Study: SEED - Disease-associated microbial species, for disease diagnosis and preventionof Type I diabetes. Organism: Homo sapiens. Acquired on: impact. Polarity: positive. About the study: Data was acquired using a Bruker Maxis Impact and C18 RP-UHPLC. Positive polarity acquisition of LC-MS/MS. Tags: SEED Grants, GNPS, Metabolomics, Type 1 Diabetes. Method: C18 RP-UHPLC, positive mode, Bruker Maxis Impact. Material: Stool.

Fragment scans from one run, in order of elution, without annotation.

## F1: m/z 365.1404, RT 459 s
(207.0549, 6); (251.0844, 6); (277.1061, 7); (337.2090, 4); (362.2365, 5); (362.7360, 12); (365.1418, 100)

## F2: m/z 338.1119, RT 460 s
(161.0687, 22); (207.0564, 36); (227.1066, 20); (233.0719, 15); (251.0850, 14); (277.0975, 20); (338.1134, 100)

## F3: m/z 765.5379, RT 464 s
(337.1074, 1); (763.5063, 1); (765.5390, 100)

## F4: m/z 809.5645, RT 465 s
(133.0890, 1); (337.1051, 1); (806.5052, 1); (807.5005, 1); (807.5557, 1); (809.5641, 100)

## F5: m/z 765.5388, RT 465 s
(337.1070, 1); (763.5182, 1); (765.5380, 100)

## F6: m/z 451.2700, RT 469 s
(89.0589, 3); (163.1133, 5); (177.1137, 2); (205.1603, 7); (215.1476, 4); (229.1612, 8); (233.1552, 9); (395.2029, 6); (435.3318, 6); (448.3157, 4); (449.2614, 5); (449.3300, 5); (451.2714, 100)

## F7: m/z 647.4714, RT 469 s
(337.1075, 30); (338.1094, 3); (349.1933, 1); (644.0174, 1); (644.4297, 2); (645.4094, 5); (645.4557, 7); (645.9069, 2); (647.4727, 100)

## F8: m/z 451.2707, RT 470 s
(89.0595, 1); (133.0881, 3); (147.1201, 2); (163.1143, 3); (187.1501, 2); (195.1203, 1); (205.1619, 8); (215.1459, 2); (229.1600, 4); (231.1737, 1); (233.1573, 6); (247.1682, 2); (395.1670, 2); (395.2083, 11); (435.3331, 3); (448.3155, 2); (449.3255, 3); (451.2702, 100)

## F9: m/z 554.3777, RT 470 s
(89.0582, 1); (117.0912, 1); (131.0717, 1); (133.0896, 1); (331.2134, 1); (355.2200, 1); (389.2552, 1); (493.3411, 1); (537.4445, 1); (551.3705, 2); (551.8708, 2); (554.3760, 100)

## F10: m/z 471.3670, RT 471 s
(81.0716, 1); (251.0472, 1); (383.3352, 2); (413.3225, 1); (423.3298, 1); (425.3518, 3); (453.3437, 12); (454.3409, 2); (469.2993, 2); (469.3526, 3); (471.3687, 100)

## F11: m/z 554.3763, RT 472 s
(133.0885, 1); (331.2135, 1); (389.2608, 1); (505.3317, 1); (551.3742, 2); (551.8780, 1); (552.3721, 2); (554.3774, 100)

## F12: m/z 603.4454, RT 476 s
(337.1016, 2); (365.1354, 4); (411.3713, 2); (535.3308, 2); (577.3566, 2); (600.4178, 5); (601.3747, 10); (601.4288, 8); (601.8785, 4); (603.4440, 100)

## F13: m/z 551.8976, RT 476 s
(111.0425, 1); (117.0938, 2); (177.1176, 2); (381.1996, 2); (389.2572, 2); (451.3572, 1); (548.3667, 2); (549.2822, 2); (549.3795, 100); (550.3840, 37)

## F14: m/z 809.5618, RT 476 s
(133.0845, 1); (337.1085, 2); (338.1032, 1); (365.1438, 1); (449.3131, 1); (495.2599, 1); (496.2589, 1); (805.5731, 1); (806.5236, 1); (806.5709, 2); (807.4852, 1); (807.5453, 1); (809.5646, 100)

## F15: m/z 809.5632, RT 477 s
(337.1068, 1); (365.1443, 1); (449.3105, 1); (495.2605, 1); (496.2646, 1); (806.5242, 1); (807.4415, 1); (807.5450, 1); (809.5646, 100)

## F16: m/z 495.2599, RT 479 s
(89.0604, 5); (133.0886, 4); (155.0132, 5); (288.9282, 4); (327.0702, 5); (383.1377, 14); (384.1404, 7); (439.1978, 40); (440.2012, 11); (441.2189, 4); (449.3409, 10); (451.3245, 4); (477.3385, 8); (492.3372, 7); (493.3340, 100); (495.2579, 60)

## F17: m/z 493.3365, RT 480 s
(89.0600, 4); (147.1171, 3); (211.0960, 4); (307.1149, 4); (363.1679, 3); (383.1316, 4); (400.8452, 4); (439.2014, 14); (440.2056, 6); (449.3096, 24); (450.3107, 12); (451.3230, 8); (477.3353, 4); (491.2740, 3); (491.3373, 31); (493.3328, 100)

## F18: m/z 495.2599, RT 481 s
(89.0606, 4); (133.0883, 5); (207.0664, 2); (283.1778, 3); (288.9243, 3); (363.1730, 3); (382.8435, 3); (383.1350, 5); (439.1939, 10); (440.2001, 4); (441.2169, 6); (449.3415, 7); (451.3116, 3); (492.3408, 5); (493.2304, 3); (493.3333, 100); (495.2582, 41)

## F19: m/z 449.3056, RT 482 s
(321.2384, 3); (362.2656, 4); (447.3045, 8); (449.3055, 100)

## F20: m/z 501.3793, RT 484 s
(321.2099, 1); (337.2080, 1); (339.2221, 4); (340.2272, 1); (357.2350, 1); (442.2199, 1); (498.2799, 1); (499.2703, 1); (499.3562, 2); (501.3798, 100)

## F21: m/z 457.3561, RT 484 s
(121.1006, 1); (125.0972, 1); (133.1042, 1); (173.1364, 1); (175.1494, 1); (187.1471, 1); (189.1691, 1); (191.1800, 1); (193.1619, 1); (403.3419, 1); (421.3515, 7); (422.3539, 3); (437.3485, 3); (438.3502, 2); (439.3587, 3); (455.2439, 1); (455.3548, 30); (457.3535, 100)

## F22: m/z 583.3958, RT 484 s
(85.1017, 1); (89.0609, 4); (117.0918, 2); (133.0869, 6); (141.1669, 1); (145.0851, 1); (177.1162, 2); (267.1574, 1); (269.0200, 1); (337.1129, 1); (389.2573, 1); (567.4468, 1); (580.3857, 1); (580.8894, 2); (581.2947, 1); (581.3731, 2); (583.3973, 100)

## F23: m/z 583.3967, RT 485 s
(89.0612, 1); (117.0925, 1); (133.0863, 1); (233.1766, 1); (331.2056, 1); (389.2608, 1); (580.3912, 2); (580.8888, 1); (581.3112, 1); (581.3889, 1); (583.3969, 100)

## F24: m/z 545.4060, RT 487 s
(337.1034, 1); (543.3262, 1); (543.3812, 1); (545.4045, 100)

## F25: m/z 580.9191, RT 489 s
(117.0916, 74); (233.1782, 26); (331.2122, 36); (337.1091, 46); (389.2534, 26); (405.2196, 26); (447.2982, 48); (563.3755, 39); (577.3751, 100); (577.8807, 96); (578.3218, 40); (578.3922, 81); (579.3901, 58)

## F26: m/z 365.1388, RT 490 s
(105.0354, 6); (243.1039, 7); (300.8872, 4); (365.1398, 100)

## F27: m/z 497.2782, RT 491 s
(95.0890, 6); (98.9843, 6); (365.1363, 6); (385.1503, 7); (402.8499, 5); (441.2185, 28); (442.2173, 13); (494.3415, 5); (495.2508, 6); (495.3162, 10); (495.3596, 20); (497.2763, 100)

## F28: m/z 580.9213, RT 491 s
(152.9973, 11); (162.9823, 9); (180.9917, 43); (188.9967, 4); (199.0014, 8); (216.9915, 9); (219.0090, 8); (235.0020, 35); (237.0537, 9); (244.9872, 15); (262.9968, 100); (263.9989, 9); (281.0126, 6); (291.0682, 4); (293.1177, 4); (319.0625, 13); (375.1211, 6); (449.1973, 6)

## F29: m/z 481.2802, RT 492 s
(425.2183, 15); (479.3320, 11); (481.2823, 100)

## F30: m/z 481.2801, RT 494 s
(367.1479, 4); (423.2018, 6); (425.2191, 6); (426.2214, 4); (479.2632, 23); (479.3311, 7); (481.2802, 100)

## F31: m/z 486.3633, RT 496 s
(443.3152, 14); (483.3489, 13); (483.3830, 14); (484.3582, 21); (486.3625, 100)

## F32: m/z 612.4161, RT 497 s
(117.0917, 1); (157.1057, 1); (269.0195, 1); (317.1744, 2); (447.2321, 1); (505.3293, 1); (609.3492, 4); (609.4100, 4); (609.8484, 1); (609.9127, 3); (610.3305, 1); (610.4069, 2); (612.4178, 100)

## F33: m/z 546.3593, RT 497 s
(337.1087, 18); (491.3169, 4); (503.3174, 5); (543.3889, 12); (544.2908, 4); (544.3602, 6); (546.3629, 100)

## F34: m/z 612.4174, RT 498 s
(175.1331, 1); (216.1343, 1); (269.0185, 1); (269.1402, 2); (317.1757, 2); (337.1037, 1); (505.3004, 1); (609.3419, 2); (609.4142, 2); (609.9160, 1); (610.4146, 1); (612.4180, 100)

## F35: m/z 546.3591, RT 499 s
(233.0816, 4); (249.1462, 4); (337.1085, 10); (503.3141, 6); (505.2919, 6); (543.3297, 6); (543.3921, 10); (546.3602, 100)

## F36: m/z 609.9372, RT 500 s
(117.0905, 53); (175.1337, 49); (233.1734, 25); (265.1220, 31); (269.0210, 27); (447.2307, 29); (447.2952, 40); (505.3095, 27); (563.3937, 25); (607.4275, 100); (608.4157, 68)

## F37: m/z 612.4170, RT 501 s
(117.0918, 1); (175.1341, 1); (179.0695, 1); (269.1373, 1); (315.0945, 1); (317.1732, 1); (389.1697, 1); (389.2554, 1); (505.3342, 1); (609.3433, 1); (609.4070, 1); (609.9202, 1); (610.3488, 1); (610.4180, 1); (612.4171, 100)

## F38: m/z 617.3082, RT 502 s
(179.0691, 11); (259.0341, 13); (269.1386, 21); (275.0310, 9); (315.0994, 34); (333.1121, 10); (389.1717, 14); (415.9785, 8); (455.9920, 9); (477.9944, 10); (540.0048, 34); (558.0225, 11); (561.2458, 10); (613.4211, 15); (613.9246, 58); (614.4277, 35); (615.4316, 18); (617.3082, 100)

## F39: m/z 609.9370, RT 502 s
(117.0928, 82); (175.1358, 55); (209.0588, 25); (215.1322, 48); (233.1717, 28); (255.1574, 34); (265.1252, 29); (269.0272, 28); (313.2036, 58); (331.2094, 41); (389.2566, 36); (417.2419, 58); (447.2928, 41); (505.3311, 39); (606.4028, 28); (607.4207, 100); (608.3966, 72)

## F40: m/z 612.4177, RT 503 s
(117.0923, 1); (313.2025, 1); (315.0987, 1); (331.2134, 1); (447.2908, 1); (505.3370, 1); (609.3365, 1); (609.4079, 1); (610.4132, 1); (612.4166, 100)

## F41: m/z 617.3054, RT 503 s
(179.0701, 17); (259.0357, 17); (269.1385, 21); (315.0991, 36); (389.1715, 19); (393.9684, 10); (455.9889, 22); (475.9962, 14); (477.9890, 31); (540.0062, 81); (558.0187, 26); (561.2518, 15); (612.9208, 10); (613.4226, 24); (613.9209, 100); (614.4244, 44); (615.4437, 21); (617.3071, 85)

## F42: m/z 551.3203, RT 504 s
(331.2208, 1); (359.2227, 2); (384.2111, 2); (393.2123, 1); (421.1887, 2); (449.2552, 10); (450.2525, 4); (451.2709, 5); (477.2486, 8); (478.2506, 2); (493.2348, 2); (495.2589, 5); (548.3651, 2); (549.3038, 15); (549.3591, 4); (551.3209, 100)

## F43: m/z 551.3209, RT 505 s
(313.2148, 1); (331.2164, 2); (391.1740, 1); (393.1952, 1); (421.1859, 1); (449.2537, 10); (450.2564, 2); (451.2648, 6); (477.2488, 9); (478.2485, 2); (493.2399, 1); (495.2582, 4); (496.2580, 1); (519.3001, 2); (549.3055, 5); (549.3837, 3); (551.3206, 100)

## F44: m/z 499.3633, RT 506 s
(90.9769, 3); (322.8705, 2); (455.3508, 2); (497.2841, 6); (497.3276, 3); (497.3827, 10); (499.3609, 100)

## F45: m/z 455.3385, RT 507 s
(435.3212, 4); (452.3303, 4); (453.3060, 5); (453.3408, 7); (455.3370, 100)

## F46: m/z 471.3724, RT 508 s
(187.0381, 9); (469.3660, 12); (471.3703, 100)

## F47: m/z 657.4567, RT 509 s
(327.2311, 2); (460.8229, 2); (654.3931, 2); (654.4655, 3); (655.3671, 3); (655.4259, 4); (657.4575, 100)

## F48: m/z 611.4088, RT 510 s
(115.0768, 4); (309.2809, 7); (317.1782, 3); (327.2295, 29); (328.2305, 7); (608.4041, 6); (608.9025, 5); (609.3383, 6); (609.4115, 6); (611.4099, 100)

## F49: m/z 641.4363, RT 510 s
(175.1365, 1); (305.1532, 1); (339.2229, 2); (638.4182, 2); (638.9169, 2); (639.4327, 5); (639.9293, 1); (641.4371, 100)

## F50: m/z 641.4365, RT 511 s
(175.1350, 1); (305.1564, 1); (337.1057, 1); (630.4111, 1); (637.9029, 1); (638.4219, 2); (639.3846, 1); (639.4399, 3); (639.8980, 1); (641.4367, 100)

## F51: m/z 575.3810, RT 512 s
(406.2204, 5); (572.3677, 6); (572.4052, 6); (573.3488, 7); (573.3907, 10); (575.3809, 100)

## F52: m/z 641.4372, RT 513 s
(117.0920, 1); (175.1330, 1); (186.1288, 1); (331.2086, 1); (638.4368, 1); (639.4290, 2); (641.4373, 100)

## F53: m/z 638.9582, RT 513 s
(117.0931, 51); (175.1330, 81); (233.1755, 23); (337.1086, 28); (389.2465, 26); (447.2963, 57); (505.3383, 49); (563.3782, 34); (621.4185, 36); (635.4362, 51); (636.3979, 35); (637.3999, 72); (637.4332, 100)

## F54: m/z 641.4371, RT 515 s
(117.0944, 1); (175.1325, 1); (233.1768, 1); (447.2925, 1); (505.3338, 1); (638.4263, 1); (639.4259, 1); (641.4377, 100)

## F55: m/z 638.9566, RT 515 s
(117.0924, 69); (157.1220, 41); (175.1353, 79); (186.1252, 47); (233.1757, 27); (313.2003, 36); (331.2227, 31); (389.2556, 100); (447.2952, 73); (505.3302, 45); (563.3808, 40); (564.3754, 24); (621.4137, 31); (635.4343, 48); (636.4372, 43); (637.4396, 86)

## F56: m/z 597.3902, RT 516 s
(259.1182, 3); (261.1331, 6); (574.3929, 7); (574.8937, 3); (575.3970, 3); (594.3958, 5); (595.3942, 7); (597.3932, 100)

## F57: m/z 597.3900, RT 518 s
(261.1335, 15); (574.3910, 6); (574.8993, 6); (594.3682, 3); (595.3730, 6); (597.3919, 100)

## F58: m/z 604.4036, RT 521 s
(101.0597, 3); (261.1146, 3); (337.1034, 3); (365.1331, 3); (479.2598, 3); (601.3679, 3); (601.4302, 7); (604.4009, 100)

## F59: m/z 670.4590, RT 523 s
(667.3848, 2); (667.4572, 5); (667.5134, 3); (667.9441, 1); (668.4587, 2); (670.4598, 100)

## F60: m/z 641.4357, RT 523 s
(362.8528, 3); (590.3953, 3); (590.8903, 4); (638.3974, 7); (638.9265, 3); (639.4222, 7); (639.4923, 5); (639.9206, 3); (641.4370, 100)

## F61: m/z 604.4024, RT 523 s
(90.9771, 3); (428.2344, 3); (601.3712, 3); (601.4250, 7); (602.4083, 3); (602.9005, 4); (604.4011, 100)

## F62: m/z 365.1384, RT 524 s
(90.9777, 12); (243.0960, 10); (300.8891, 10); (365.1379, 100)

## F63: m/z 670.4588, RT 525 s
(117.0918, 1); (175.1341, 1); (389.2556, 1); (447.2982, 1); (505.3379, 1); (640.4335, 1); (667.4700, 1); (667.5126, 1); (668.5142, 1); (670.4595, 100)

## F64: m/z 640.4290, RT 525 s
(240.9225, 5); (305.1563, 6); (365.1439, 4); (460.8115, 4); (604.8956, 6); (637.3959, 8); (637.4786, 4); (638.3601, 5); (638.4191, 6); (640.4279, 100)

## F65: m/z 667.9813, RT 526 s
(117.0928, 86); (175.1344, 47); (186.1245, 55); (233.1740, 47); (313.1958, 38); (331.2126, 50); (389.2576, 61); (447.2973, 83); (448.3096, 33); (505.3338, 68); (563.3682, 32); (621.3900, 33); (621.4222, 42); (664.4699, 44); (665.4267, 100); (666.4529, 69)

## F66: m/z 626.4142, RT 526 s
(226.9514, 2); (291.9395, 2); (393.9758, 3); (394.9764, 2); (477.0067, 3); (477.9933, 3); (541.0126, 12); (559.0216, 4); (603.4121, 4); (603.9112, 4); (622.0279, 5); (622.9399, 5); (623.0361, 100); (623.3645, 3); (623.4330, 4); (624.0367, 31); (624.4181, 4); (626.4138, 69)

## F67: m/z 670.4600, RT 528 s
(117.0928, 1); (389.2570, 1); (447.3008, 1); (670.4611, 100)

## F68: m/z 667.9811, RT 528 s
(117.0937, 100); (157.1057, 43); (175.1343, 25); (186.1281, 34); (233.1783, 51); (313.1939, 24); (337.1093, 25); (389.2546, 68); (390.2575, 28); (429.2986, 35); (447.2961, 49); (448.2997, 45); (505.3406, 56); (506.3396, 49); (545.3725, 22); (563.3825, 34); (621.4226, 61); (665.4572, 70)

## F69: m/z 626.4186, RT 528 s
(87.0461, 2); (456.9939, 2); (476.9916, 2); (478.9917, 3); (540.0035, 4); (541.0085, 8); (542.0077, 2); (559.0200, 6); (603.4150, 6); (603.9191, 4); (622.0383, 5); (622.8765, 2); (623.0366, 100); (623.3578, 3); (623.4160, 5); (624.0383, 27); (624.4280, 2); (626.4158, 89)

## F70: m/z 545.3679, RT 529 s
(337.1085, 12); (475.3156, 6); (476.3225, 8); (503.3499, 7); (543.3698, 6); (543.4225, 14); (545.3727, 100)

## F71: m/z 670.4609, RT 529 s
(117.0943, 1); (389.2578, 1); (407.2073, 1); (667.4536, 1); (670.4612, 100)

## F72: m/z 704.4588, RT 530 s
(158.9657, 6); (226.9521, 10); (337.1087, 6); (349.1825, 10); (365.1402, 34); (366.1456, 8); (644.0153, 13); (669.4564, 5); (670.4006, 6); (670.4611, 100); (670.9641, 96); (671.4698, 34); (671.9623, 14); (678.4460, 11); (678.9401, 4); (701.5214, 25); (702.5239, 17)

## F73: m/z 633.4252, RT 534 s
(90.9776, 3); (118.9776, 3); (158.9658, 5); (226.9534, 13); (337.1043, 4); (630.4144, 6); (630.4571, 5); (631.4174, 15); (633.4220, 100)

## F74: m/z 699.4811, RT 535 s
(117.0901, 2); (226.9530, 4); (337.1107, 6); (644.0235, 3); (669.4373, 3); (670.4521, 2); (696.4326, 3); (696.7726, 2); (697.4457, 5); (697.9514, 3); (699.4782, 100)
